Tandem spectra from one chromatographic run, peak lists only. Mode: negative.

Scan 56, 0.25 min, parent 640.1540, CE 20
LARGE (above 25% of base peak): m/z 593.2271 / 435.3077 / 432.0900 / 413.1639 / 395.0591 / 326.0035 / 308.6772 / 301.0286 / 286.0562 / 152.9998

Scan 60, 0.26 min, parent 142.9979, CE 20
LARGE (above 25% of base peak): m/z 115.8284

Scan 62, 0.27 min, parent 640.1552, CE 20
LARGE (above 25% of base peak): m/z 581.2281 / 579.1484 / 577.1464 / 285.0518 / 283.0211 / 146.9611 / 138.0590

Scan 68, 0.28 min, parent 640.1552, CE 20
LARGE (above 25% of base peak): m/z 578.1621 / 577.1625 / 431.0905 / 402.2122 / 356.1420 / 285.0450 / 255.9619
SMALL (below 25%): m/z 290.1144 / 234.1774 / 225.2707

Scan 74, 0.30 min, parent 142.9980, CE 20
LARGE (above 25% of base peak): m/z 127.2496 / 124.9851

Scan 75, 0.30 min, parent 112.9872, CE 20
LARGE (above 25% of base peak): m/z 100.1080

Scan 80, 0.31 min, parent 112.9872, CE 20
LARGE (above 25% of base peak): m/z 108.6736

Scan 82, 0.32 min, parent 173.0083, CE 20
LARGE (above 25% of base peak): m/z 102.6873

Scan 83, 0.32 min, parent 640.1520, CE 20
LARGE (above 25% of base peak): m/z 577.1666 / 286.0518 / 285.0319
SMALL (below 25%): m/z 463.3378 / 458.9375 / 452.9708 / 432.1078 / 431.0968 / 430.1063 / 354.9320

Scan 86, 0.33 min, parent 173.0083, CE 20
LARGE (above 25% of base peak): m/z 144.0460

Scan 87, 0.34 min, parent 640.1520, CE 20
LARGE (above 25% of base peak): m/z 577.1426 / 520.9077 / 432.1086 / 285.0463
SMALL (below 25%): m/z 511.9265 / 431.1066 / 342.1227 / 335.1118 / 313.0276 / 144.8489

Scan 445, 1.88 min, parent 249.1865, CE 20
LARGE (above 25% of base peak): m/z 231.2288 / 228.7892 / 195.8089 / 178.9954 / 178.8408 / 168.8565 / 159.0871 / 152.8990 / 136.9419
SMALL (below 25%): m/z 176.8478

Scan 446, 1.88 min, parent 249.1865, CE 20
LARGE (above 25% of base peak): m/z 190.8536 / 162.9615 / 143.9821

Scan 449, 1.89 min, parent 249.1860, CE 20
LARGE (above 25% of base peak): m/z 249.1896 / 196.4053 / 148.8985 / 136.9445

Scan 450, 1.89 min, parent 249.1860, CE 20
LARGE (above 25% of base peak): m/z 178.8413 / 170.8948 / 148.9005

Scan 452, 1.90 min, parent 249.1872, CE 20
LARGE (above 25% of base peak): m/z 156.9158 / 122.9960 / 101.9519

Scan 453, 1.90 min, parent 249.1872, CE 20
LARGE (above 25% of base peak): m/z 162.9118 / 148.9393 / 122.0358

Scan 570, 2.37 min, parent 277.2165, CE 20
LARGE (above 25% of base peak): m/z 261.8458 / 244.8330 / 243.8456 / 207.8565 / 131.0949 / 101.9353

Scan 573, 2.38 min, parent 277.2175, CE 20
LARGE (above 25% of base peak): m/z 235.0083 / 231.1708 / 227.8372 / 211.8417 / 182.1320 / 138.9125 / 108.9068

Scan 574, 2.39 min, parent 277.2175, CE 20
LARGE (above 25% of base peak): m/z 243.8524 / 243.8235 / 208.8535
SMALL (below 25%): m/z 225.8741 / 207.8565 / 207.8413

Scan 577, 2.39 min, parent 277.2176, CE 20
LARGE (above 25% of base peak): m/z 241.1987 / 206.1943 / 196.9979 / 182.1266 / 178.8457

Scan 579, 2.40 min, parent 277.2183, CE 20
LARGE (above 25% of base peak): m/z 277.2147 / 275.1973 / 156.8899
SMALL (below 25%): m/z 260.2044 / 176.8440 / 136.9389 / 132.0576 / 127.8663

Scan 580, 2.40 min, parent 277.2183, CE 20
LARGE (above 25% of base peak): m/z 277.2221 / 127.0667
SMALL (below 25%): m/z 243.8333 / 218.9608 / 207.8565 / 197.8017 / 182.1415 / 178.8479 / 100.9281

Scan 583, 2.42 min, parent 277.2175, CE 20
LARGE (above 25% of base peak): m/z 277.2143 / 243.8403
SMALL (below 25%): m/z 208.8305 / 205.8592

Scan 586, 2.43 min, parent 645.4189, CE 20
LARGE (above 25% of base peak): m/z 591.9749 / 364.9768 / 219.0347 / 176.6438 / 128.7013 / 110.4954

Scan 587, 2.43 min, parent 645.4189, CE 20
LARGE (above 25% of base peak): m/z 613.1004 / 397.3118 / 278.8860 / 227.2009

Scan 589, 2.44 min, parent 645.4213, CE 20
LARGE (above 25% of base peak): m/z 554.0168 / 552.1218 / 415.8236 / 285.7834 / 242.2582 / 242.1803 / 237.1541 / 225.9638 / 106.9809 / 100.9304

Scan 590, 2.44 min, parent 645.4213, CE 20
LARGE (above 25% of base peak): m/z 602.7333 / 486.8613 / 469.6763 / 460.8897 / 402.8956 / 274.8386 / 270.7968 / 178.8539

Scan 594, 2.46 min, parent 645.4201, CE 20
LARGE (above 25% of base peak): m/z 587.3747 / 495.7001 / 458.6522 / 438.7135 / 436.6736 / 395.8036 / 369.0269 / 180.8411 / 158.9725

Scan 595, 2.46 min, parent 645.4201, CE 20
LARGE (above 25% of base peak): m/z 527.6559 / 322.7235 / 297.5123 / 277.8230

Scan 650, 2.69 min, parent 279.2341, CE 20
LARGE (above 25% of base peak): m/z 243.8844 / 207.8714 / 179.0914 / 136.9352
SMALL (below 25%): m/z 245.8278 / 225.8685 / 222.8485 / 202.8594

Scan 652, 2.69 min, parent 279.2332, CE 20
LARGE (above 25% of base peak): m/z 279.2372
SMALL (below 25%): m/z 244.8408 / 243.8303 / 228.8253 / 225.8762 / 157.0367

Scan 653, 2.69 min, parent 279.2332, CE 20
LARGE (above 25% of base peak): m/z 261.2230 / 226.8299
SMALL (below 25%): m/z 272.1349 / 243.8395 / 111.9461

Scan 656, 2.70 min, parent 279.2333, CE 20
LARGE (above 25% of base peak): m/z 279.2361
SMALL (below 25%): m/z 246.8733 / 245.8341 / 230.0109 / 221.8512 / 207.8586 / 207.8498 / 207.1883 / 160.8939

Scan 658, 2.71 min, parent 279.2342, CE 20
LARGE (above 25% of base peak): m/z 279.2376
SMALL (below 25%): m/z 245.8986 / 245.8410 / 238.8668 / 227.8403 / 225.8622 / 208.8628 / 197.8129 / 192.9551

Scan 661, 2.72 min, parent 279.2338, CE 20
LARGE (above 25% of base peak): m/z 279.2371 / 229.0579 / 227.8688 / 178.8453
SMALL (below 25%): m/z 261.2233 / 209.8531 / 153.9907

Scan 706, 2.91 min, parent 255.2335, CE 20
LARGE (above 25% of base peak): m/z 255.2359 / 214.2363 / 183.8722 / 158.9694
SMALL (below 25%): m/z 221.8431 / 190.0572 / 161.8963 / 159.8844

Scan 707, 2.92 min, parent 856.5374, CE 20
LARGE (above 25% of base peak): m/z 823.5353 / 822.5381 / 347.2656
SMALL (below 25%): m/z 856.5436 / 824.5206 / 474.2585 / 365.2690 / 348.2583 / 278.2250 / 277.2189

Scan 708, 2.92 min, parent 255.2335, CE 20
LARGE (above 25% of base peak): m/z 255.2339
SMALL (below 25%): m/z 109.4188

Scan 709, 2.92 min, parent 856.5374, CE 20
LARGE (above 25% of base peak): m/z 823.5275 / 822.5283 / 347.2594 / 277.2169
SMALL (below 25%): m/z 824.5104 / 823.6643 / 366.2712 / 365.2696 / 348.2670 / 278.2192

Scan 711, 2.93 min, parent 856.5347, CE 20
LARGE (above 25% of base peak): m/z 823.5433 / 822.5365 / 347.2639 / 277.2164
SMALL (below 25%): m/z 856.5372 / 824.5343 / 365.2627 / 348.2617

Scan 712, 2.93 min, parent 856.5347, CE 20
LARGE (above 25% of base peak): m/z 823.5328 / 822.5321 / 347.2613 / 277.2198
SMALL (below 25%): m/z 856.5453 / 824.5385 / 474.2606 / 365.2784 / 348.2624 / 278.2221

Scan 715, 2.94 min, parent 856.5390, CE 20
LARGE (above 25% of base peak): m/z 823.5261 / 822.5290 / 347.2611 / 277.2180
SMALL (below 25%): m/z 824.5347 / 822.6214 / 726.4803 / 365.2789 / 348.2669 / 278.2272

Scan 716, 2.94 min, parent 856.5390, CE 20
LARGE (above 25% of base peak): m/z 823.5396 / 822.5291 / 347.2617 / 277.2214
SMALL (below 25%): m/z 856.5511 / 824.5486 / 474.2636 / 365.2675 / 348.2544 / 278.2232

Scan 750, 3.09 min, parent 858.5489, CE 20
LARGE (above 25% of base peak): m/z 825.5489 / 824.5480 / 347.2626 / 279.2354
SMALL (below 25%): m/z 826.5631 / 771.4467 / 770.4465 / 365.2682 / 348.2760 / 348.2593

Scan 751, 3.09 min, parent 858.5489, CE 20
LARGE (above 25% of base peak): m/z 825.5538 / 824.5465 / 347.2583
SMALL (below 25%): m/z 826.5316 / 476.2887 / 366.2791 / 365.2711 / 348.2544 / 280.2360 / 279.2346

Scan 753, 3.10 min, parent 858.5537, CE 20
LARGE (above 25% of base peak): m/z 825.5532 / 824.5504 / 347.2570
SMALL (below 25%): m/z 858.5460 / 826.5534 / 476.2804 / 365.2696 / 348.2608 / 280.2396 / 279.2314

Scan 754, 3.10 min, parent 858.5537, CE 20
LARGE (above 25% of base peak): m/z 825.5542 / 824.5408 / 347.2602 / 279.2347
SMALL (below 25%): m/z 858.5562 / 826.5721 / 365.2669 / 348.2831 / 348.2626 / 280.2418

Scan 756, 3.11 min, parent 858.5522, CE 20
LARGE (above 25% of base peak): m/z 825.5540 / 824.5498 / 347.2571 / 279.2319
SMALL (below 25%): m/z 858.5464 / 826.5533 / 476.2716 / 365.2715 / 348.2644 / 280.2358

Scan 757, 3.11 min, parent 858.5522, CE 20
LARGE (above 25% of base peak): m/z 825.5536 / 824.5438 / 347.2586 / 279.2354
SMALL (below 25%): m/z 858.5506 / 826.5520 / 476.2839 / 365.2705 / 348.2641 / 280.2409

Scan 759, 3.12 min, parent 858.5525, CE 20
LARGE (above 25% of base peak): m/z 825.5475 / 824.5442 / 347.2591 / 279.2366
SMALL (below 25%): m/z 858.5551 / 826.5587 / 825.7116 / 476.2853 / 365.2638 / 348.2679

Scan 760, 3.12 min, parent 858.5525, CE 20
LARGE (above 25% of base peak): m/z 825.5530 / 824.5473 / 347.2587 / 279.2311
SMALL (below 25%): m/z 858.5580 / 826.5525 / 366.2665 / 365.2681 / 348.2657 / 280.2366

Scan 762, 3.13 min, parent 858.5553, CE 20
LARGE (above 25% of base peak): m/z 825.5472 / 824.5499 / 347.2594 / 279.2322
SMALL (below 25%): m/z 826.5682 / 476.2714 / 366.2721 / 365.2681 / 348.2682 / 280.2374

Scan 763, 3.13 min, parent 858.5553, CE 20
LARGE (above 25% of base peak): m/z 825.5510 / 824.5521 / 347.2587 / 279.2292
SMALL (below 25%): m/z 858.5478 / 826.5557 / 476.2879 / 365.8704 / 365.2727 / 348.2643

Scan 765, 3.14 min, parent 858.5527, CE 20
LARGE (above 25% of base peak): m/z 858.5649 / 825.5488 / 824.5439 / 347.2545
SMALL (below 25%): m/z 832.8174 / 826.5437 / 476.2791 / 365.2679 / 347.3510 / 279.2337

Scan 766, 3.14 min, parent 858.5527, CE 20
LARGE (above 25% of base peak): m/z 825.5518 / 824.5464 / 347.2599
SMALL (below 25%): m/z 858.5625 / 825.7802 / 824.7531 / 365.2749 / 348.2701 / 279.3009 / 279.2335

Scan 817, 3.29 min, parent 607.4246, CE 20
LARGE (above 25% of base peak): m/z 542.3474 / 194.9240 / 187.2256 / 182.7893

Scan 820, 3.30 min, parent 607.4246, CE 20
LARGE (above 25% of base peak): m/z 345.2345 / 323.9095 / 256.0840 / 161.0499 / 134.8961

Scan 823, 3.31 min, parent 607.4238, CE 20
LARGE (above 25% of base peak): m/z 224.7829 / 167.9193 / 102.3269

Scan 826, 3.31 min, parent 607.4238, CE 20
LARGE (above 25% of base peak): m/z 214.1180
SMALL (below 25%): m/z 476.7913 / 271.0674 / 231.4331 / 111.7894

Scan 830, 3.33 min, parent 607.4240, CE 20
LARGE (above 25% of base peak): m/z 548.4388 / 520.5540 / 216.2715 / 210.2332

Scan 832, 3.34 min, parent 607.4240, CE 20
LARGE (above 25% of base peak): m/z 559.1586 / 366.6813 / 232.9655 / 215.6636

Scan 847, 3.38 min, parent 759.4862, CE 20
LARGE (above 25% of base peak): m/z 759.4842 / 272.2335 / 271.2290
SMALL (below 25%): m/z 505.2633 / 279.0648 / 278.2235 / 277.2154

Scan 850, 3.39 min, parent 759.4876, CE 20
LARGE (above 25% of base peak): m/z 759.4781 / 277.2241 / 271.2286
SMALL (below 25%): m/z 506.2562 / 505.2578 / 348.2658 / 272.2299 / 255.2303 / 253.2222 / 152.9959

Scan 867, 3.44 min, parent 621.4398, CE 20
LARGE (above 25% of base peak): m/z 621.4438 / 597.4072 / 279.1566 / 269.9689 / 180.8364 / 158.9734 / 129.9691 / 114.0715 / 107.8611 / 101.0210

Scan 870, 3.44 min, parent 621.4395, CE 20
LARGE (above 25% of base peak): m/z 621.4449 / 586.5355 / 575.4244 / 180.9729 / 178.8374 / 173.0912 / 101.9383

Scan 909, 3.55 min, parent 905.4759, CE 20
LARGE (above 25% of base peak): m/z 875.5751 / 803.5222 / 791.8869 / 729.4538 / 158.9720 / 158.0067

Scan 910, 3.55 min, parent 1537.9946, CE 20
LARGE (above 25% of base peak): m/z 792.5035 / 791.4937 / 277.2169 / 249.1849
SMALL (below 25%): m/z 746.4933 / 745.4918 / 514.3109 / 513.3183

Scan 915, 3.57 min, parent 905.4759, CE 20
LARGE (above 25% of base peak): m/z 903.5689 / 716.5458 / 526.2047 / 359.2633 / 218.0954 / 158.9711

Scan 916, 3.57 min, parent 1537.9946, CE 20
LARGE (above 25% of base peak): m/z 792.5059 / 791.5000 / 745.4902 / 277.2170
SMALL (below 25%): m/z 746.5143 / 746.4762 / 513.3103 / 278.2242 / 278.1924 / 249.1890

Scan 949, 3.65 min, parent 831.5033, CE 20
LARGE (above 25% of base peak): m/z 831.5102 / 277.2177 / 255.2287
SMALL (below 25%): m/z 575.2576 / 452.2854 / 392.2233 / 391.2859 / 391.2266 / 297.0385 / 241.0051

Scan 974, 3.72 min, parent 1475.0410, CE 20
LARGE (above 25% of base peak): m/z 744.4930 / 743.4899
SMALL (below 25%): m/z 1475.0439

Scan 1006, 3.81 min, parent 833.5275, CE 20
LARGE (above 25% of base peak): m/z 833.5197 / 277.2173
SMALL (below 25%): m/z 553.2827 / 279.2345 / 278.2231 / 255.2383 / 241.0127

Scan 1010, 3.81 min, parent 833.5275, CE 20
LARGE (above 25% of base peak): m/z 833.5228 / 278.2234 / 277.2165
SMALL (below 25%): m/z 513.3387 / 391.2364 / 279.2333 / 255.2313 / 253.0942

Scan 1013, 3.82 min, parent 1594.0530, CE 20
LARGE (above 25% of base peak): m/z 820.5366 / 819.5265 / 277.2170
SMALL (below 25%): m/z 1548.0532 / 821.5628 / 773.5232 / 513.3057 / 172.7260

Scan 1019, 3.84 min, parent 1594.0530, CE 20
LARGE (above 25% of base peak): m/z 819.5278 / 277.2212
SMALL (below 25%): m/z 821.5620 / 820.5270 / 774.5388 / 773.5132 / 514.3093 / 513.3080 / 278.2218 / 277.2079

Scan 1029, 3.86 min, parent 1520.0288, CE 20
LARGE (above 25% of base peak): m/z 746.5040 / 745.5042

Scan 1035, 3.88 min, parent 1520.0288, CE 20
LARGE (above 25% of base peak): m/z 745.5036
SMALL (below 25%): m/z 746.5199

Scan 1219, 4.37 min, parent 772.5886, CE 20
LARGE (above 25% of base peak): m/z 772.5865 / 110.9847

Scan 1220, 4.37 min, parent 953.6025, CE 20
LARGE (above 25% of base peak): m/z 953.6014
SMALL (below 25%): m/z 907.4928 / 892.6595 / 791.5121 / 614.2482 / 613.2347 / 472.2177 / 397.1294 / 281.2545 / 255.2285

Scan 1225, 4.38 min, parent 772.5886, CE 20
LARGE (above 25% of base peak): m/z 772.5888 / 110.9850
SMALL (below 25%): m/z 311.1453

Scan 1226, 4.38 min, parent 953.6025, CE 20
LARGE (above 25% of base peak): m/z 953.6072
SMALL (below 25%): m/z 908.5346 / 884.5123 / 833.5478 / 614.2286 / 605.1442 / 483.4402 / 281.2436 / 168.9330 / 101.0273

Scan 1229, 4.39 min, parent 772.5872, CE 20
LARGE (above 25% of base peak): m/z 772.5856 / 110.9831
SMALL (below 25%): m/z 519.4263 / 111.1100

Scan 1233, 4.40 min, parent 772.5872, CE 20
LARGE (above 25% of base peak): m/z 772.5881 / 110.9851
SMALL (below 25%): m/z 755.6514

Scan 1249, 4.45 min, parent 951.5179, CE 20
LARGE (above 25% of base peak): m/z 951.5165 / 555.1911
SMALL (below 25%): m/z 907.5141 / 906.5133 / 905.5098 / 627.2078 / 626.1992 / 556.1913 / 554.1810 / 540.1686

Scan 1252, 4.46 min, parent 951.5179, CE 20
LARGE (above 25% of base peak): m/z 951.5189 / 555.1892
SMALL (below 25%): m/z 905.5112 / 627.2088 / 626.2046 / 557.1921 / 556.1939 / 554.1795 / 541.1708 / 540.1674

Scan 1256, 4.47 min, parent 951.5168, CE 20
LARGE (above 25% of base peak): m/z 951.5150 / 555.1895
SMALL (below 25%): m/z 906.5120 / 905.5108 / 627.2083 / 626.2048 / 557.1901 / 556.1936 / 554.1833 / 540.1667

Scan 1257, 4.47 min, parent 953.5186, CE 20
LARGE (above 25% of base peak): m/z 953.5189 / 951.5149 / 556.1925 / 555.1893
SMALL (below 25%): m/z 906.5126 / 627.2098 / 557.1911 / 554.1824 / 541.1702 / 540.1677

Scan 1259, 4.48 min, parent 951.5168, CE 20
LARGE (above 25% of base peak): m/z 951.5170 / 555.1907
SMALL (below 25%): m/z 906.5129 / 905.5081 / 627.2108 / 626.2054 / 557.1920 / 556.1927 / 554.1827 / 540.1673

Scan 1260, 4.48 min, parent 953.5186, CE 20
LARGE (above 25% of base peak): m/z 953.5197 / 951.5162 / 556.1920 / 555.1893
SMALL (below 25%): m/z 906.5112 / 627.2076 / 557.1909 / 554.1812 / 541.1704 / 540.1679

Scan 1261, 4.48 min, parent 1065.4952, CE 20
LARGE (above 25% of base peak): m/z 1065.5055 / 711.1486 / 158.9761
SMALL (below 25%): m/z 1008.4554 / 1007.4559 / 989.4629 / 713.1473 / 712.1503 / 710.1320 / 100.9311

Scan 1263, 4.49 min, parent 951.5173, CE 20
LARGE (above 25% of base peak): m/z 951.5156 / 555.1893
SMALL (below 25%): m/z 906.5118 / 905.5101 / 627.2103 / 626.2024 / 557.1917 / 556.1920 / 554.1822 / 540.1665

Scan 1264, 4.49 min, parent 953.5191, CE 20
LARGE (above 25% of base peak): m/z 953.5201 / 951.5167 / 556.1917 / 555.1884
SMALL (below 25%): m/z 906.5143 / 627.2111 / 557.1899 / 554.1840 / 541.1693 / 540.1689

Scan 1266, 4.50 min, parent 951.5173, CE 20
LARGE (above 25% of base peak): m/z 951.5153 / 555.1895
SMALL (below 25%): m/z 906.5118 / 905.5095 / 627.2088 / 626.2026 / 557.1917 / 556.1923 / 554.1813 / 540.1658

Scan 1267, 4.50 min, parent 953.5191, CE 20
LARGE (above 25% of base peak): m/z 953.5176 / 951.5158 / 556.1907 / 555.1883
SMALL (below 25%): m/z 906.5146 / 627.2075 / 557.1910 / 554.1844 / 541.1704 / 540.1672

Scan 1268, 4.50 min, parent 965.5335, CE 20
LARGE (above 25% of base peak): m/z 965.5343
SMALL (below 25%): m/z 905.5056 / 627.2061 / 556.2056 / 556.1706 / 555.1923 / 554.1816 / 541.1656 / 540.1675 / 497.1955

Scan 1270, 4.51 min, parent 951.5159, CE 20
LARGE (above 25% of base peak): m/z 951.5142 / 555.1893
SMALL (below 25%): m/z 906.5149 / 905.5093 / 627.2092 / 626.2041 / 557.1913 / 556.1927 / 554.1826 / 540.1668

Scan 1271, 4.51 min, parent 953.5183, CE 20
LARGE (above 25% of base peak): m/z 953.5195 / 951.5154 / 556.1917 / 555.1901
SMALL (below 25%): m/z 906.5137 / 627.2097 / 557.1906 / 554.1826 / 541.1708 / 540.1670

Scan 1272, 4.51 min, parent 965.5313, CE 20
LARGE (above 25% of base peak): m/z 965.5333 / 555.1908
SMALL (below 25%): m/z 906.5084 / 905.5121 / 627.2045 / 626.2084 / 556.1849 / 554.1840 / 540.1712 / 497.1867

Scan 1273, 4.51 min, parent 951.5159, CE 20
LARGE (above 25% of base peak): m/z 951.5159 / 555.1896
SMALL (below 25%): m/z 906.5145 / 905.5123 / 627.2100 / 626.2043 / 557.1917 / 556.1916 / 554.1813 / 540.1663

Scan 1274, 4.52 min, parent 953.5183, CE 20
LARGE (above 25% of base peak): m/z 953.5198 / 951.5154 / 556.1909 / 555.1896
SMALL (below 25%): m/z 906.5143 / 627.2084 / 557.1926 / 554.1829 / 541.1693 / 540.1677

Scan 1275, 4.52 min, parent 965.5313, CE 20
LARGE (above 25% of base peak): m/z 965.5334 / 555.1888
SMALL (below 25%): m/z 906.5139 / 627.2096 / 626.2054 / 557.1793 / 556.1981 / 554.1925 / 541.1751 / 540.1786

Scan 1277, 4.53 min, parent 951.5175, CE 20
LARGE (above 25% of base peak): m/z 951.5166 / 555.1894
SMALL (below 25%): m/z 906.5146 / 905.5118 / 627.2105 / 626.2040 / 557.1921 / 556.1927 / 554.1829 / 540.1657

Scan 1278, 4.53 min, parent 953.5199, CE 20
LARGE (above 25% of base peak): m/z 953.5182 / 951.5162 / 556.1923 / 555.1895
SMALL (below 25%): m/z 906.5119 / 627.2108 / 557.1917 / 554.1832 / 541.1685 / 540.1689

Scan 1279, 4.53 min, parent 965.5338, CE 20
LARGE (above 25% of base peak): m/z 965.5274 / 555.1884
SMALL (below 25%): m/z 905.5065 / 627.2115 / 626.2000 / 557.1879 / 556.1926 / 554.1873 / 541.1736 / 540.1705

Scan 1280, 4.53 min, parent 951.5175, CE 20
LARGE (above 25% of base peak): m/z 951.5163 / 555.1909
SMALL (below 25%): m/z 906.5125 / 905.5109 / 627.2072 / 626.2041 / 557.1923 / 556.1938 / 554.1831 / 540.1684

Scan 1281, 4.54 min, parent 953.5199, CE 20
LARGE (above 25% of base peak): m/z 953.5208 / 951.5198 / 556.1926 / 555.1901
SMALL (below 25%): m/z 906.5139 / 627.2084 / 557.1927 / 554.1827 / 541.1689 / 540.1661

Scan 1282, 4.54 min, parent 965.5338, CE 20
LARGE (above 25% of base peak): m/z 965.5378 / 555.1974
SMALL (below 25%): m/z 906.4997 / 905.5106 / 627.2108 / 626.1949 / 556.1958 / 554.1856 / 540.1698 / 497.1942

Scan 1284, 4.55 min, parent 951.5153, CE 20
LARGE (above 25% of base peak): m/z 951.5150 / 555.1897
SMALL (below 25%): m/z 906.5112 / 905.5102 / 627.2089 / 626.2033 / 557.1902 / 556.1924 / 554.1827 / 540.1660

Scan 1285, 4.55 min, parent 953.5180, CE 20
LARGE (above 25% of base peak): m/z 953.5195 / 951.5191 / 556.1930 / 555.1907
SMALL (below 25%): m/z 906.5143 / 627.2075 / 557.1904 / 554.1819 / 541.1721 / 540.1660

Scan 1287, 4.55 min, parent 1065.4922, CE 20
LARGE (above 25% of base peak): m/z 1065.4993 / 711.1464 / 158.9756
SMALL (below 25%): m/z 1008.4647 / 1007.4525 / 989.4361 / 712.1349 / 710.1339 / 159.9769 / 100.9329

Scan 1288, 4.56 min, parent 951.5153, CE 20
LARGE (above 25% of base peak): m/z 951.5164 / 555.1906
SMALL (below 25%): m/z 906.5143 / 905.5117 / 627.2111 / 626.2040 / 557.1895 / 556.1908 / 554.1832 / 540.1674

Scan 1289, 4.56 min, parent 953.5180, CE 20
LARGE (above 25% of base peak): m/z 953.5181 / 951.5164 / 556.1917 / 555.1887
SMALL (below 25%): m/z 906.5131 / 627.2118 / 557.1937 / 554.1807 / 541.1676 / 540.1699

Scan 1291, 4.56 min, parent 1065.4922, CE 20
LARGE (above 25% of base peak): m/z 1065.4961 / 711.1417 / 158.9746
SMALL (below 25%): m/z 1009.4196 / 1008.4287 / 1007.4622 / 713.1569 / 712.1437 / 710.1321 / 100.9329

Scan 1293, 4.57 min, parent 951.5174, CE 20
LARGE (above 25% of base peak): m/z 951.5152 / 555.1910
SMALL (below 25%): m/z 906.5100 / 905.5079 / 627.2086 / 626.2040 / 557.1913 / 556.1912 / 554.1837 / 540.1677

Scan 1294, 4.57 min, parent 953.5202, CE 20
LARGE (above 25% of base peak): m/z 953.5171 / 951.5141 / 556.1915 / 555.1863
SMALL (below 25%): m/z 906.5127 / 628.2161 / 627.2040 / 557.1933 / 541.1732 / 540.1636

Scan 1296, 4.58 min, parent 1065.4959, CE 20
LARGE (above 25% of base peak): m/z 1065.4806 / 711.1487 / 158.9742
SMALL (below 25%): m/z 1008.4595 / 1007.4406 / 975.4183 / 712.1593 / 712.0943 / 710.1228 / 100.9333

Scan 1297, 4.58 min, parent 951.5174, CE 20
LARGE (above 25% of base peak): m/z 951.5189 / 555.1876
SMALL (below 25%): m/z 906.5208 / 905.5149 / 627.2079 / 626.2060 / 557.1947 / 556.1865 / 554.1870 / 540.1655

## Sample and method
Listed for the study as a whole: Arabidopsis thaliana, Oryza sativa, Solanum melongena, blank sample
MS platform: Waters XEVO-G2QTOF
Data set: A lipidome atlas in MS-DIAL 4 (Plants study)
